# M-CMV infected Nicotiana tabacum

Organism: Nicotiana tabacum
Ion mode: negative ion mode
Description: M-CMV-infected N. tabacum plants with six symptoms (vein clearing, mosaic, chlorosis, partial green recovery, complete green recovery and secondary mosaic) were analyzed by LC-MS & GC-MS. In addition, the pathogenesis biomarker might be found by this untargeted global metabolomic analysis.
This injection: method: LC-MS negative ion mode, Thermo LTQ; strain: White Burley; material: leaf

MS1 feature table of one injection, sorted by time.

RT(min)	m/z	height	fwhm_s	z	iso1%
5.67	381.2	3.5e3	3	-	-
5.67	974.6	2.6e3	5	-	-
5.67	753.7	1.9e3	5	-	-
5.67	555.7	1.4e3	3	-	-
5.67	482.6	1.4e3	8	-	-
5.67	209.2	1.4e3	2	-	-
5.68	307.5	5.8e3	2	-	-
5.68	889.2	4.1e3	3	-	-
5.68	836.6	3.5e3	8	-	-
5.68	463.5	2.9e3	5	-	-
5.68	779.6	2.5e3	14	-	-
5.68	414.8	1.9e3	4	-	-
5.68	849.7	1.8e3	4	-	-
5.68	999.6	1.5e3	2	-	-
5.68	689.3	3.6e3	5	-	-
5.68	610.8	1.7e3	3	-	-
5.68	741.6	1.7e3	2	-	-
5.68	996.9	1.1e3	3	-	-
5.69	639.1	4.6e3	2	-	-
5.69	674.9	3.9e3	6	-	-
5.69	739.2	3.8e3	3	-	-
5.69	703.0	3.4e3	9	1	35
5.69	905.0	1.4e3	4	-	-
5.69	493.7	1.2e3	9	-	-
5.69	778.3	1.1e3	3	-	-
5.70	633.8	5.6e3	3	-	-
5.70	952.9	4.7e3	8	-	-
5.70	180.1	4.4e3	54	-	-
5.70	664.9	4.2e3	2	-	-
5.70	323.4	4.1e3	5	-	-
5.70	689.9	3.8e3	4	-	-
5.70	977.7	3.5e3	5	-	-
5.70	795.5	3.5e3	7	-	-
5.70	989.4	3.3e3	3	-	-
5.70	951.6	3.2e3	2	-	-
5.70	976.9	2.7e3	8	-	-
5.70	385.3	2.4e3	3	-	-
5.70	507.9	2.3e3	3	-	-
5.70	821.8	6.6e3	4	-	-
5.70	979.7	4.7e3	3	1	84
